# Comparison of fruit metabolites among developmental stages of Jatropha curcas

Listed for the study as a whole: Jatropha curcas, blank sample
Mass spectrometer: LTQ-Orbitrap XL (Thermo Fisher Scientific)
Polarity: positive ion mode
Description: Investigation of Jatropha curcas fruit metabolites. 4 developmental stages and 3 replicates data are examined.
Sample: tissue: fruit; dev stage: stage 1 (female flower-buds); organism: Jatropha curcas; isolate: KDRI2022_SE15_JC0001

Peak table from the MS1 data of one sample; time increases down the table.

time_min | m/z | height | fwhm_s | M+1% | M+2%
10.22 | 234.061 | 3.4e5 | 16 | 10 | -
10.22 | 206.066 | 1.4e5 | 12 | - | -
10.25 | 332.134 | 6.6e5 | 12 | 16 | -
10.28 | 646.256 | 1.2e5 | 23 | 34 | -
10.31 | 123.055 | 4.3e5 | 12 | - | -
10.31 | 245.113 | 4.1e5 | 14 | 12 | -
10.31 | 551.351 | 1.4e5 | 111 | 69 | -
10.35 | 170.081 | 6.3e5 | 14 | 6 | -
10.35 | 174.076 | 3.1e5 | 17 | - | -
10.35 | 1118.722 | 2.0e5 | 143 | - | -
10.35 | 176.055 | 1.3e5 | 13 | - | -
10.38 | 188.092 | 4.8e5 | 13 | 9 | -
10.38 | 206.102 | 3.5e5 | 15 | 8 | -
10.38 | 818.412 | 2.2e5 | 127 | 41 | -
10.41 | 177.034 | 3.9e5 | 9 | - | -
10.44 | 269.247 | 1.2e5 | 297 | - | -
10.47 | 219.134 | 1.9e5 | 13 | - | -
10.47 | 201.992 | 1.2e5 | 106 | - | -
10.47 | 195.063 | 8.5e4 | 102 | - | -
10.56 | 319.062 | 2.5e5 | 15 | 28 | -
10.56 | 310.666 | 2.2e5 | 17 | - | -
10.60 | 308.081 | 8.6e5 | 15 | 25 | -
10.60 | 144.065 | 9.0e4 | 49 | - | -
10.63 | 269.160 | 1.9e5 | 17 | 15 | -
10.63 | 307.075 | 8.3e4 | 13 | - | -
10.69 | 234.061 | 2.7e5 | 13 | - | -
10.75 | 134.987 | 2.0e5 | 114 | - | -
10.75 | 176.092 | 1.1e5 | 12 | - | -
10.75 | 328.321 | 1.1e5 | 134 | - | -
10.78 | 177.034 | 4.7e5 | 19 | - | -
10.78 | 391.284 | 3.0e5 | 598 | - | -
10.78 | 611.287 | 1.1e5 | 499 | - | -
10.82 | 103.112 | 8.2e5 | 12 | - | -
10.82 | 269.081 | 1.2e5 | 92 | - | -
10.85 | 113.034 | 8.0e5 | 10 | - | -
10.85 | 812.419 | 8.9e4 | 144 | - | -
10.88 | 205.118 | 2.1e5 | 14 | - | -
10.88 | 223.057 | 1.0e5 | 102 | - | -
10.88 | 160.108 | 9.5e4 | 14 | - | -
11.05 | 103.112 | 7.3e5 | 72 | - | -
11.08 | 132.102 | 4.5e5 | 8 | - | -
11.11 | 219.134 | 1.6e5 | 16 | - | -
11.11 | 489.146 | 1.6e5 | 22 | 25 | -
11.18 | 264.071 | 2.8e5 | 16 | 9 | -
11.18 | 330.059 | 1.8e5 | 12 | - | -
11.18 | 182.985 | 8.4e4 | 165 | - | -
11.21 | 141.958 | 1.1e5 | 142 | - | -
11.24 | 177.034 | 4.0e5 | 33 | - | -
11.24 | 136.062 | 1.7e5 | 28 | - | -
11.34 | 224.076 | 1.1e5 | 14 | - | -
11.37 | 188.092 | 2.0e5 | 14 | - | -
11.37 | 206.102 | 1.1e5 | 14 | - | -
11.37 | 227.200 | 8.7e4 | 307 | - | -
11.40 | 132.065 | 1.1e5 | 18 | - | -
11.47 | 232.129 | 1.0e5 | 13 | - | -
11.50 | 130.602 | 1.4e5 | 13 | - | -
11.50 | 213.105 | 9.7e4 | 9 | - | -
11.50 | 176.055 | 8.5e4 | 13 | - | -
11.56 | 189.123 | 3.3e5 | 13 | 8 | -
11.56 | 260.197 | 2.9e5 | 15 | - | -
11.56 | 195.088 | 2.0e5 | 754 | - | -
11.56 | 107.599 | 1.4e5 | 13 | - | -
11.56 | 166.035 | 1.2e5 | 296 | - | -
11.56 | 284.266 | 1.2e5 | 275 | - | -
11.59 | 264.071 | 4.0e5 | 9 | 9 | -
11.59 | 260.160 | 1.9e5 | 12 | - | -
11.59 | 245.080 | 9.0e4 | 12 | - | -
11.62 | 489.146 | 8.3e5 | 9 | 18 | -
11.62 | 229.154 | 5.8e5 | 46 | 12 | -
11.62 | 190.071 | 4.9e5 | 11 | 5 | -
11.62 | 513.104 | 4.0e5 | 9 | 18 | -
11.62 | 139.050 | 3.2e5 | 11 | - | -
11.62 | 233.149 | 2.1e5 | 11 | - | -
11.62 | 264.050 | 1.6e5 | 9 | - | -
11.62 | 315.040 | 1.6e5 | 11 | - | -
11.62 | 1123.678 | 1.5e5 | 18 | 51 | -
11.62 | 183.042 | 1.2e5 | 12 | - | -
11.62 | 361.064 | 1.2e5 | 12 | - | -
11.62 | 162.529 | 1.0e5 | 11 | - | -
11.62 | 361.046 | 8.9e4 | 11 | - | -
11.62 | 386.085 | 8.5e4 | 7 | - | -
11.65 | 147.065 | 2.3e5 | 26 | - | -
11.65 | 129.055 | 1.4e5 | 22 | - | -
11.65 | 224.076 | 9.6e4 | 11 | - | -
11.68 | 376.171 | 1.0e5 | 9 | - | -
11.68 | 387.061 | 9.5e4 | 9 | - | -
11.71 | 133.099 | 1.1e5 | 11 | - | -
11.71 | 784.272 | 1.0e5 | 7 | - | -
11.74 | 385.129 | 6.1e5 | 7 | 14 | -
11.74 | 284.134 | 3.3e5 | 7 | - | -
11.74 | 398.202 | 1.8e5 | 7 | - | -
11.74 | 319.150 | 9.5e4 | 7 | - | -
11.77 | 188.115 | 1.1e5 | 11 | - | -
11.77 | 188.121 | 8.4e4 | 13 | - | -
11.80 | 175.108 | 1.7e5 | 11 | - | -
11.80 | 374.144 | 1.6e5 | 7 | - | -
11.80 | 246.145 | 1.5e5 | 13 | - | -
11.80 | 212.092 | 1.3e5 | 7 | - | -
11.80 | 314.144 | 8.9e4 | 11 | - | -
11.83 | 334.161 | 1.1e5 | 11 | - | -
11.83 | 213.980 | 9.2e4 | 11 | - | -
11.86 | 279.029 | 5.9e5 | 11 | 7 | 7
11.86 | 165.054 | 4.5e5 | 7 | - | -
11.86 | 230.024 | 4.0e5 | 14 | 7 | -
11.86 | 321.076 | 3.4e5 | 11 | - | -
11.86 | 101.023 | 1.3e5 | 7 | - | -
11.86 | 248.034 | 1.1e5 | 14 | - | -
11.86 | 261.018 | 1.1e5 | 11 | - | -
11.86 | 207.008 | 1.1e5 | 18 | - | -
11.86 | 297.039 | 9.3e4 | 11 | - | -
11.86 | 120.021 | 8.6e4 | 11 | - | -
11.86 | 310.139 | 8.3e4 | 7 | - | -
11.89 | 249.055 | 3.0e5 | 16 | 8 | -
11.89 | 178.144 | 1.3e5 | 18 | - | -
11.89 | 364.196 | 1.2e5 | 5 | - | -
11.89 | 161.081 | 1.0e5 | 18 | - | -
11.89 | 180.124 | 9.4e4 | 7 | - | -
11.89 | 188.997 | 9.4e4 | 14 | - | -
11.92 | 188.055 | 5.9e5 | 18 | 6 | -
11.92 | 247.165 | 3.2e5 | 9 | - | -
11.92 | 260.160 | 2.6e5 | 9 | - | -
11.92 | 346.054 | 2.2e5 | 9 | - | -
11.92 | 227.139 | 1.6e5 | 20 | - | -
11.92 | 461.697 | 1.5e5 | 7 | - | -
11.92 | 320.181 | 1.2e5 | 9 | - | -
11.92 | 170.045 | 1.1e5 | 13 | - | -
11.92 | 160.133 | 8.4e4 | 18 | - | -
11.92 | 297.108 | 8.2e4 | 7 | - | -
11.95 | 219.134 | 3.8e5 | 11 | - | -
11.95 | 276.155 | 2.0e5 | 11 | - | -
11.98 | 237.090 | 1.0e5 | 11 | - | -
11.98 | 704.224 | 1.0e5 | 12 | - | -
11.98 | 338.144 | 8.8e4 | 11 | - | -
11.98 | 199.133 | 8.7e4 | 297 | - | -
12.01 | 247.129 | 4.3e5 | 9 | 11 | -
12.01 | 193.131 | 4.2e5 | 7 | 15 | -
12.01 | 318.166 | 1.8e5 | 9 | - | -
12.01 | 534.202 | 1.6e5 | 11 | 22 | -
12.01 | 517.176 | 1.2e5 | 9 | - | -
12.01 | 472.112 | 1.0e5 | 14 | - | -
12.01 | 258.145 | 9.1e4 | 11 | - | -
12.01 | 173.116 | 8.9e4 | 7 | - | -
12.04 | 348.070 | 8.1e5 | 7 | 12 | -
12.04 | 233.149 | 3.1e5 | 9 | 12 | -
12.04 | 233.113 | 2.7e5 | 11 | - | -
12.04 | 532.187 | 1.1e5 | 27 | - | -
12.04 | 698.250 | 1.0e5 | 9 | 31 | -
12.04 | 182.077 | 8.2e4 | 19 | - | -
12.07 | 165.055 | 8.3e5 | 9 | 11 | -
12.07 | 357.165 | 4.9e5 | 9 | 15 | -
12.10 | 136.076 | 2.4e5 | 9 | - | -
12.10 | 446.151 | 1.2e5 | 9 | - | -
12.10 | 246.145 | 1.2e5 | 12 | - | -
12.10 | 200.121 | 1.0e5 | 7 | - | -
12.10 | 676.208 | 1.0e5 | 9 | - | -
12.10 | 348.176 | 9.0e4 | 14 | - | -
12.10 | 643.234 | 8.4e4 | 7 | - | -
12.12 | 304.186 | 1.7e5 | 10 | - | -
12.12 | 132.065 | 8.9e4 | 8 | - | -
12.15 | 452.085 | 3.0e5 | 10 | 14 | -
12.15 | 300.108 | 1.6e5 | 15 | - | -
12.18 | 517.202 | 9.2e4 | 8 | - | -
12.18 | 376.171 | 8.7e4 | 10 | - | -
12.21 | 130.086 | 3.3e5 | 19 | - | -
12.21 | 221.149 | 2.6e5 | 12 | - | -
12.21 | 315.071 | 2.6e5 | 24 | 19 | -
12.21 | 648.271 | 2.3e5 | 7 | - | -
12.21 | 132.097 | 2.3e5 | 7 | - | -
12.21 | 132.107 | 1.7e5 | 7 | - | -
12.21 | 464.176 | 1.6e5 | 7 | - | -
12.21 | 133.099 | 1.5e5 | 12 | - | -
12.21 | 351.176 | 1.2e5 | 8 | - | -
12.21 | 198.074 | 1.1e5 | 19 | - | -
12.21 | 386.113 | 1.0e5 | 7 | - | -
12.21 | 214.047 | 9.7e4 | 15 | - | -
12.24 | 206.102 | 5.2e5 | 12 | 10 | -
12.24 | 260.160 | 1.7e5 | 10 | - | -
12.24 | 205.061 | 1.2e5 | 7 | - | -
12.24 | 236.113 | 1.2e5 | 8 | - | -
12.24 | 362.155 | 9.1e4 | 8 | - | -
12.26 | 288.203 | 2.1e5 | 8 | - | -
12.26 | 132.066 | 1.5e5 | 10 | - | -
12.26 | 245.149 | 1.3e5 | 12 | - | -
12.26 | 290.171 | 1.2e5 | 8 | - | -
12.26 | 164.074 | 1.1e5 | 10 | - | -
12.26 | 121.602 | 9.7e4 | 10 | - | -
12.26 | 159.113 | 8.3e4 | 8 | - | -
12.29 | 163.060 | 6.7e5 | 10 | 6 | -
12.29 | 127.039 | 3.7e5 | 10 | - | -
12.29 | 233.023 | 3.6e5 | 10 | 9 | -
12.29 | 177.034 | 3.0e5 | 8 | - | -
12.29 | 349.071 | 1.9e5 | 7 | - | -
12.29 | 333.081 | 1.7e5 | 12 | - | -
12.29 | 626.229 | 1.6e5 | 13 | 22 | -
12.29 | 220.081 | 1.6e5 | 23 | - | -
12.29 | 263.160 | 1.0e5 | 14 | - | -
12.29 | 121.520 | 8.9e4 | 10 | - | -
12.29 | 185.042 | 8.9e4 | 9 | - | -
12.32 | 512.161 | 3.2e5 | 9 | 24 | -
12.32 | 649.218 | 1.0e5 | 18 | - | -
12.32 | 666.245 | 8.1e4 | 18 | - | -
12.35 | 228.008 | 2.0e5 | 15 | - | -
12.35 | 316.150 | 8.4e4 | 9 | - | -
12.38 | 268.097 | 2.6e5 | 9 | - | -
12.38 | 472.112 | 1.5e5 | 9 | 47 | -
12.38 | 268.093 | 1.4e5 | 9 | - | -
12.41 | 269.101 | 7.1e5 | 7 | - | -
12.41 | 136.061 | 3.8e5 | 7 | - | -
12.41 | 136.062 | 3.4e5 | 11 | - | -
12.44 | 253.128 | 5.4e5 | 11 | 11 | -
12.44 | 270.154 | 3.6e5 | 11 | 12 | -
12.44 | 207.086 | 1.1e5 | 16 | - | -
12.47 | 177.034 | 3.3e5 | 33 | - | -
12.47 | 350.661 | 3.2e5 | 11 | 31 | -
12.47 | 237.087 | 1.9e5 | 9 | - | -
12.47 | 139.050 | 1.6e5 | 9 | - | -
12.47 | 318.166 | 1.2e5 | 16 | 16 | -
12.47 | 304.150 | 1.1e5 | 9 | - | -
12.47 | 235.184 | 8.5e4 | 15 | - | -
12.50 | 353.155 | 1.8e5 | 14 | - | -
12.50 | 269.081 | 1.2e5 | 20 | - | -
12.50 | 179.091 | 1.2e5 | 11 | - | -
12.50 | 250.050 | 1.1e5 | 16 | - | -
12.53 | 358.170 | 2.2e5 | 13 | - | -
12.53 | 176.032 | 1.6e5 | 25 | - | -
12.53 | 384.097 | 1.5e5 | 15 | 43 | -
12.53 | 235.081 | 1.5e5 | 9 | - | -
12.53 | 161.081 | 1.1e5 | 15 | - | -
12.53 | 534.108 | 9.6e4 | 16 | 26 | -
12.53 | 355.029 | 9.6e4 | 20 | - | -
12.53 | 346.160 | 9.4e4 | 15 | - | -
12.56 | 191.102 | 5.5e5 | 13 | - | -
12.56 | 149.081 | 4.2e5 | 26 | - | -
12.56 | 328.160 | 4.0e5 | 15 | 11 | -
12.56 | 131.070 | 2.1e5 | 26 | - | -
12.56 | 311.133 | 2.0e5 | 11 | 13 | -
12.56 | 254.102 | 1.9e5 | 9 | - | -
12.56 | 306.166 | 1.8e5 | 9 | - | -
12.56 | 333.176 | 1.6e5 | 13 | - | -
12.56 | 311.123 | 1.4e5 | 13 | - | -
12.56 | 438.209 | 1.3e5 | 11 | - | -
12.56 | 171.028 | 1.1e5 | 8 | - | -
12.56 | 335.091 | 1.1e5 | 11 | - | -
12.56 | 605.235 | 1.1e5 | 11 | 37 | -
12.59 | 261.144 | 4.3e5 | 9 | 12 | -
12.59 | 224.055 | 2.5e5 | 13 | - | -
12.59 | 459.170 | 1.0e5 | 11 | - | -
12.62 | 203.139 | 3.0e5 | 9 | - | -
12.62 | 464.176 | 1.2e5 | 9 | - | -
12.62 | 202.107 | 1.0e5 | 11 | - | -
12.62 | 206.045 | 8.5e4 | 13 | - | -
12.65 | 403.045 | 5.1e5 | 18 | 18 | -
12.65 | 464.081 | 4.7e5 | 11 | 14 | -
12.65 | 186.076 | 4.1e5 | 15 | 8 | -
12.65 | 204.086 | 2.8e5 | 16 | 8 | -
12.65 | 357.039 | 2.3e5 | 18 | 18 | -
12.65 | 239.102 | 1.5e5 | 13 | - | -
12.65 | 198.542 | 9.1e4 | 18 | - | -
12.68 | 446.151 | 3.1e5 | 13 | 20 | -
12.68 | 449.069 | 1.6e5 | 18 | 13 | -
12.68 | 214.517 | 1.3e5 | 22 | 21 | -
12.68 | 778.226 | 1.2e5 | 9 | - | -
12.68 | 215.536 | 1.0e5 | 18 | - | -
12.71 | 269.088 | 3.9e5 | 11 | 9 | -
12.71 | 137.046 | 2.8e5 | 11 | - | -
12.71 | 253.128 | 2.6e5 | 11 | 10 | -
12.71 | 285.096 | 2.4e5 | 11 | - | -
12.71 | 206.531 | 2.1e5 | 18 | 19 | -
12.71 | 976.452 | 1.6e5 | 18 | 72 | -
12.71 | 274.176 | 1.4e5 | 11 | - | -
12.71 | 270.154 | 9.8e4 | 9 | - | -
12.71 | 601.162 | 9.2e4 | 11 | - | -
12.74 | 171.029 | 5.3e5 | 14 | 7 | -
12.74 | 527.061 | 4.7e5 | 14 | 24 | 3
12.74 | 665.155 | 4.7e5 | 14 | 29 | 6
12.74 | 325.113 | 4.3e5 | 12 | 9 | -
12.74 | 189.123 | 4.0e5 | 9 | - | -
12.74 | 687.137 | 3.6e5 | 14 | 31 | -
12.74 | 495.134 | 3.4e5 | 12 | 24 | -
12.74 | 948.247 | 2.5e5 | 11 | 44 | -
12.74 | 352.055 | 2.3e5 | 14 | 27 | -
12.74 | 518.092 | 1.6e5 | 14 | 51 | -
12.74 | 689.114 | 1.4e5 | 14 | 32 | -
12.74 | 703.111 | 1.4e5 | 14 | 33 | -
12.74 | 684.129 | 1.4e5 | 11 | 60 | -
12.74 | 180.087 | 1.3e5 | 16 | - | -
12.74 | 276.155 | 1.3e5 | 19 | - | -
12.74 | 521.197 | 1.3e5 | 9 | - | -
12.74 | 284.106 | 1.1e5 | 11 | - | -
12.74 | 1021.188 | 1.0e5 | 11 | 30 | -
12.74 | 526.078 | 1.0e5 | 12 | - | -
12.74 | 360.041 | 9.8e4 | 14 | - | -
12.74 | 519.092 | 9.6e4 | 14 | - | -
12.74 | 202.118 | 8.9e4 | 7 | - | -
12.74 | 850.166 | 8.7e4 | 11 | 45 | -
12.74 | 284.091 | 8.3e4 | 11 | - | -
12.74 | 227.044 | 8.2e4 | 14 | - | -
12.77 | 355.063 | 3.9e5 | 18 | - | -
12.77 | 258.145 | 3.8e5 | 9 | 11 | -
12.77 | 371.037 | 3.7e5 | 18 | 11 | -
12.80 | 638.149 | 5.7e5 | 15 | 22 | 4
12.80 | 189.076 | 2.5e5 | 11 | - | -
12.80 | 252.109 | 1.7e5 | 7 | - | -
12.80 | 171.065 | 1.6e5 | 11 | - | -
12.80 | 193.107 | 9.1e4 | 9 | - | -
12.83 | 200.128 | 4.6e5 | 17 | 12 | -
12.83 | 286.092 | 2.8e5 | 8 | - | -
12.83 | 302.171 | 1.9e5 | 13 | 12 | -
12.83 | 292.102 | 1.2e5 | 11 | - | -
12.83 | 317.182 | 9.0e4 | 8 | - | -
12.86 | 383.144 | 4.0e5 | 10 | 17 | -
12.86 | 284.134 | 1.9e5 | 10 | - | -
12.86 | 298.149 | 1.5e5 | 10 | - | -
12.86 | 263.112 | 1.3e5 | 10 | - | -
12.86 | 323.069 | 1.1e5 | 10 | - | -
12.86 | 291.118 | 9.3e4 | 13 | - | -
12.86 | 293.113 | 9.0e4 | 12 | - | -
12.90 | 261.144 | 6.3e5 | 10 | 12 | -
12.90 | 145.049 | 5.7e5 | 59 | - | -
12.90 | 250.050 | 1.3e5 | 45 | 22 | -
12.90 | 819.415 | 8.4e4 | 163 | - | -
12.90 | 375.187 | 8.3e4 | 12 | - | -
12.90 | 132.065 | 8.1e4 | 17 | - | -
12.93 | 332.181 | 8.6e5 | 10 | 14 | -
12.93 | 256.118 | 3.4e5 | 8 | 12 | -
12.93 | 491.198 | 1.3e5 | 10 | - | -
12.93 | 270.154 | 1.1e5 | 8 | - | -
12.93 | 269.081 | 1.0e5 | 38 | - | -
12.96 | 306.166 | 3.3e5 | 8 | 10 | -
12.96 | 204.027 | 2.5e5 | 60 | - | -
12.96 | 176.032 | 1.6e5 | 84 | - | -
12.96 | 259.074 | 1.1e5 | 12 | - | -
12.96 | 297.058 | 1.0e5 | 15 | - | -
12.96 | 385.170 | 1.0e5 | 8 | - | -
12.96 | 223.057 | 1.0e5 | 57 | - | -
12.96 | 429.160 | 9.7e4 | 10 | - | -
12.99 | 203.139 | 4.8e5 | 9 | 8 | 5
12.99 | 177.034 | 3.6e5 | 10 | - | -
12.99 | 263.160 | 2.7e5 | 13 | - | -
12.99 | 236.164 | 2.4e5 | 1097 | - | -
12.99 | 371.144 | 1.9e5 | 17 | 15 | -
12.99 | 188.092 | 1.7e5 | 13 | - | -
12.99 | 116.053 | 1.3e5 | 184 | - | -
12.99 | 297.242 | 9.7e4 | 138 | - | -
13.02 | 221.092 | 2.5e5 | 7 | - | -
13.02 | 279.101 | 1.6e5 | 11 | - | -
13.02 | 151.096 | 1.6e5 | 15 | - | -
13.02 | 145.068 | 1.2e5 | 300 | - | -
13.06 | 245.149 | 1.6e5 | 22 | 18 | -
13.06 | 389.203 | 1.3e5 | 11 | - | -
13.06 | 434.213 | 1.3e5 | 17 | 19 | -
13.06 | 234.097 | 1.1e5 | 11 | - | -
13.09 | 481.105 | 1.2e5 | 11 | - | -
13.09 | 262.165 | 1.0e5 | 11 | - | -
13.09 | 195.063 | 8.7e4 | 51 | - | -
13.12 | 189.123 | 8.2e5 | 9 | 8 | -
13.12 | 193.107 | 1.9e5 | 9 | - | -
13.12 | 233.102 | 8.9e4 | 11 | - | -
13.12 | 175.096 | 8.4e4 | 9 | - | -
13.15 | 314.144 | 4.7e5 | 9 | 11 | -
13.15 | 149.081 | 2.3e5 | 11 | - | -
13.15 | 290.171 | 2.3e5 | 9 | - | -
13.15 | 208.060 | 1.9e5 | 11 | 13 | -
13.15 | 297.118 | 1.9e5 | 9 | - | -
13.15 | 328.160 | 1.5e5 | 11 | - | -
13.15 | 348.129 | 1.4e5 | 11 | - | -
13.15 | 135.065 | 1.2e5 | 9 | - | -
13.15 | 263.088 | 8.3e4 | 9 | - | -
13.18 | 538.127 | 6.6e5 | 11 | 19 | 11
13.18 | 177.034 | 3.3e5 | 11 | - | -
13.18 | 549.192 | 2.7e5 | 11 | 22 | -
13.18 | 512.160 | 2.6e5 | 11 | 23 | -
13.18 | 370.113 | 2.3e5 | 9 | 18 | -
13.18 | 532.166 | 8.4e4 | 13 | - | -
13.21 | 298.149 | 6.3e5 | 9 | 13 | -
13.21 | 293.113 | 2.8e5 | 9 | - | -
13.21 | 303.145 | 1.8e5 | 9 | - | -
13.21 | 166.121 | 1.6e5 | 9 | - | -
13.21 | 188.115 | 1.1e5 | 9 | - | -
13.21 | 190.144 | 9.7e4 | 11 | - | -
13.24 | 333.081 | 8.4e5 | 13 | 15 | 5
13.24 | 350.108 | 8.0e5 | 13 | 11 | 21
13.24 | 206.102 | 3.1e5 | 11 | - | -
13.24 | 347.192 | 1.7e5 | 9 | 12 | -
13.24 | 371.037 | 9.4e4 | 13 | - | -
13.24 | 416.141 | 9.3e4 | 9 | - | -
13.24 | 449.069 | 8.8e4 | 11 | - | -
13.24 | 355.063 | 8.7e4 | 13 | - | -
13.24 | 682.182 | 8.6e4 | 9 | - | -
13.27 | 146.081 | 6.7e5 | 11 | 6 | -
13.27 | 159.076 | 3.6e5 | 9 | - | -
13.27 | 403.045 | 1.6e5 | 15 | - | -
13.27 | 128.071 | 1.3e5 | 15 | - | -
13.27 | 171.029 | 1.0e5 | 15 | - | -
13.27 | 348.176 | 8.9e4 | 9 | - | -
13.30 | 206.531 | 1.1e5 | 11 | - | -
13.30 | 276.155 | 8.9e4 | 9 | - | -
13.30 | 377.192 | 8.8e4 | 19 | - | -
13.33 | 331.197 | 1.1e5 | 10 | - | -
13.33 | 147.594 | 1.1e5 | 8 | - | -
